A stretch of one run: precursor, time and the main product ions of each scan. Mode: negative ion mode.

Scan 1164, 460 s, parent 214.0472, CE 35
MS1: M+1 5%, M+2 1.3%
Peak m/z     int
78.9574      59
140.0102     100
152.9943     24
214.0474     37

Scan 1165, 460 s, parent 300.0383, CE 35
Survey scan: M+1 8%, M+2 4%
Peak m/z     int
71.0123      4
79.9558      5
87.0072      3
115.0021     16
124.0057     100
175.0233     25

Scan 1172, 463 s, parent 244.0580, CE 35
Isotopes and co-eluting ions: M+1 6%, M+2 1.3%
Peak m/z     int
60.9916      60
78.9574      100
95.9601      27
96.9680      68
122.9836     27
138.9786     4
152.0102     19

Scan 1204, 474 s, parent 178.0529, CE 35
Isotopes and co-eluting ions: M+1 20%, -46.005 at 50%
Peak m/z     int
59.0122      23
60.0352      25
61.0191      41
73.0192      32
74.0222      25
87.0070      27
88.9674      23
90.0455      100
90.9221      36
90.9955      24
91.0490      62
117.0284     33
161.0445     42

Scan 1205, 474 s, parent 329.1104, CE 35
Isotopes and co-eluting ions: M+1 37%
Peak m/z     int
102.0544     29
128.0336     34
146.0443     100

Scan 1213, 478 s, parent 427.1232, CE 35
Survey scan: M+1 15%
Peak m/z     int
60.9916      24
78.9575      43
95.9603      5
96.9680      100
122.9836     16
152.0102     7

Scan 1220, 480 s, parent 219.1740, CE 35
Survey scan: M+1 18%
Peak m/z     int
219.0771     1
219.1308     1
219.1383     1
219.1743     100
219.2589     1

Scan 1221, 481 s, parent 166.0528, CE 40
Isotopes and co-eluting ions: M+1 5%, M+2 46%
Peak m/z     int
68.9942      19
78.9574      3
79.9558      68
80.9636      6
124.0058     26
166.0528     100

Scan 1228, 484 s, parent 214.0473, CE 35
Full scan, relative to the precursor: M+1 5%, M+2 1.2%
Peak m/z     int
78.9574      61
140.0101     100
152.9943     25
214.0474     38

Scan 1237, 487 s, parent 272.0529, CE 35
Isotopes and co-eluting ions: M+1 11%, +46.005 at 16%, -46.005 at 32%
Peak m/z     int
58.9548      4
78.9574      69
87.9525      4
110.9837     100
118.8644     6
168.1343     5
169.8152     5
171.0046     19
172.0093     9
241.0110     48

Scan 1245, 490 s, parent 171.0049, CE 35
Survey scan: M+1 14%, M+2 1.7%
Peak m/z     int
58.0283      16
59.0123      12
71.0123      7
78.9574      5
88.0387      100
96.9914      4
112.0387     7
114.0180     17
115.0020     15
130.0492     25
156.0286     5

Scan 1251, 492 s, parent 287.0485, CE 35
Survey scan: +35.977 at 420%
Peak m/z     int
61.0777      5
88.0390      19
132.0285     100
166.0165     14

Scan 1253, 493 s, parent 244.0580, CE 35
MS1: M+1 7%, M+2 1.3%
Peak m/z     int
60.9916      59
78.9575      100
95.9602      28
96.9680      71
122.9837     23
138.9789     4
152.0103     19

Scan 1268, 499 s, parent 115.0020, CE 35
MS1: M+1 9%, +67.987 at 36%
Peak m/z     int
59.0125      4
68.9941      8
69.9555      3
70.0558      9
71.0123      100
71.0487      10
72.0154      6
74.0232      11
87.0074      4
115.0023     11

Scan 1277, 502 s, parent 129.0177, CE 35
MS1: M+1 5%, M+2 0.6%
Peak m/z     int
71.0123      12
87.0436      4
88.0388      100
114.0182     7
115.0021     26

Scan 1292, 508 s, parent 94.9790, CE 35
Peak m/z     int
76.9684      100
94.9790      57

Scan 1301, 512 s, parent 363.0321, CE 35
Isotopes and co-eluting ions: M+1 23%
Peak m/z     int
57.0331      20
59.0124      3
71.0122      7
78.9575      25
83.0123      5
85.0280      9
87.0072      100
89.0229      5
96.9680      12
101.0227     15
111.0073     11
129.0177     28
147.0283     16
171.0050     31
172.0082     5
191.0179     7

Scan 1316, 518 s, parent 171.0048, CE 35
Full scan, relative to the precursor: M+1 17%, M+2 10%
Peak m/z     int
58.0284      10
59.0124      11
71.0122      9
78.9574      100
85.0278      3
88.0388      65
96.9680      8
99.0071      7
101.9666     4
111.0070     19
111.0801     4
112.0388     5
114.0181     10
115.0022     14
129.0544     4
130.0496     17
154.9461     77
154.9956     4
155.9456     11
156.0290     4

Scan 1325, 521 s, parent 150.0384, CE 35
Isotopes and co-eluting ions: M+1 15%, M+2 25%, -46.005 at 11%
Peak m/z     int
74.0232      80
78.9575      100
79.9556      25
80.9638      24
96.9683      37

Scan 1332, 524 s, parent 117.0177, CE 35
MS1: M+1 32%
Peak m/z     int
73.0279      100
74.0313      11
99.0072      8
117.0177     22

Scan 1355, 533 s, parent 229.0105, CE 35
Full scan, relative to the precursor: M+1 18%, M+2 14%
Peak m/z     int
78.9575      56
96.9680      100
138.9785     13

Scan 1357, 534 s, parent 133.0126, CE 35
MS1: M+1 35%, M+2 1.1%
Peak m/z     int
71.0123      46
72.0156      6
72.9916      10
89.0229      7
115.0021     100
116.0054     20
133.0125     39

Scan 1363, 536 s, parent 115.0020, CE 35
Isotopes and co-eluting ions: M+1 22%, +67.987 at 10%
Peak m/z     int
68.9942      4
71.0123      100
72.0157      7
115.0020     12

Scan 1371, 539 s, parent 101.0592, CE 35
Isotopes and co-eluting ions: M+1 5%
Peak m/z     int
57.0331      31
59.0123      100
59.0488      9
60.0076      22

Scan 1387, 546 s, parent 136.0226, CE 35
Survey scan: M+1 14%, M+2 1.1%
Peak m/z     int
73.0190      28
73.9949      5
74.0224      14
74.9983      5
91.0297      4
109.9403     3
118.0121     100
119.0154     8
136.0226     41

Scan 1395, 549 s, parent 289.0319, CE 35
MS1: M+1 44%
Peak m/z     int
78.9575      18
87.0072      4
96.9680      100
138.9787     4
199.0000     5

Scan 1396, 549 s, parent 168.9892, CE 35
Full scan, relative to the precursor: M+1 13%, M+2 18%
Peak m/z     int
78.9575      100
96.9680      32
168.9893     4

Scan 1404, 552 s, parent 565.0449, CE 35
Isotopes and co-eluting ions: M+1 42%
Peak m/z     int
78.9574      100
96.9680      60
111.0183     10
138.9790     7
150.9784     6
158.9238     18
176.9345     5
192.9885     4
211.0001     17
241.0110     25
272.9560     16
280.0213     12
305.0176     4
320.9780     7
323.0273     57
384.9830     9

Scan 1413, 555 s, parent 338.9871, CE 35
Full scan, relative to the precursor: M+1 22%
Peak m/z     int
76.0165      5
78.9575      100
96.9680      24
147.0126     6
168.9889     39
240.9870     7
241.0111     45
248.7292     6

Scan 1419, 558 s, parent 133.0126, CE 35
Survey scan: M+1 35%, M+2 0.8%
Peak m/z     int
71.0123      44
72.0157      6
72.9916      9
89.0228      7
115.0021     100
116.0055     20
133.0126     39

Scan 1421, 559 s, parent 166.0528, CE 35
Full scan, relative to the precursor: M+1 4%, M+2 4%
Peak m/z     int
68.9942      16
79.9557      36
80.9635      3
122.0312     2
166.0528     100

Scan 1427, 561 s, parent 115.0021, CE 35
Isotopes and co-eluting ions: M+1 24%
Peak m/z     int
68.9943      4
71.0123      100
72.0157      10
115.0022     12

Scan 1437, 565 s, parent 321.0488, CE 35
Peak m/z     int
54.9192      8
66.0177      8
78.9575      47
96.9681      100
138.9789     10
179.0543     11
187.0411     13
205.0512     71

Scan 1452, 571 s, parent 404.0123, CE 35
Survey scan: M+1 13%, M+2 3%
Peak m/z     int
78.9575      11
79.9557      6
106.9792     4
111.0185     3
124.0058     100
152.0008     86
158.9239     10
195.9907     12

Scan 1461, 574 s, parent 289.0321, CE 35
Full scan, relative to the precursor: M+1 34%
Peak m/z     int
63.9956      6
78.9577      23
87.0074      12
96.0740      5
96.9681      100
108.0787     5
129.0181     9
131.0813     12
132.0288     13
156.0783     7
227.2289     6

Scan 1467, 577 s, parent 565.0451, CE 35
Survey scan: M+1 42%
Peak m/z     int
78.9575      100
96.9680      60
111.0185     12
138.9786     7
150.9787     7
158.9239     22
176.9343     4
192.9891     4
211.0001     16
241.0108     19
272.9559     19
280.0214     10
305.0167     4
320.9774     6
323.0274     53
384.9829     8

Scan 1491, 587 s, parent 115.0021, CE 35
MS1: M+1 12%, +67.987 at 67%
Peak m/z     int
59.9890      3
68.9941      10
71.0123      100
71.0487      7
73.0391      3
74.0918      3
115.0023     11

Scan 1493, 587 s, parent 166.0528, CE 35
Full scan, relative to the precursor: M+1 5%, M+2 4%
Peak m/z     int
68.9942      16
79.9557      34
80.9636      3
166.0528     100

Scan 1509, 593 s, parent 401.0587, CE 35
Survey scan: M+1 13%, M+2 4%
Peak m/z     int
58.0283      6
96.0075      55
96.9585      13
96.9914      3
128.0336     100
146.0443     25
155.0447     15
182.0443     26
226.0345     12
285.0718     18

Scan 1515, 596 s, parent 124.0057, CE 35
Peak m/z     int
51.4736      6
54.3389      5
63.4278      5
75.5248      5
79.9557      37
91.2439      7
124.0057     100

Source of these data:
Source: Mus musculus
Mass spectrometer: Thermo Q Exactive Orbitrap
Run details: material: fetal brain; genotype: wild type dam; time: embryonic day 15; health: normal pregnancy (euglycemic); treatment: 13C-glucose infusion of dam for 3 hours; chromatography: HILIC; SeQuant ZIC-HILIC (150 x 2.1mm,5um)
Project: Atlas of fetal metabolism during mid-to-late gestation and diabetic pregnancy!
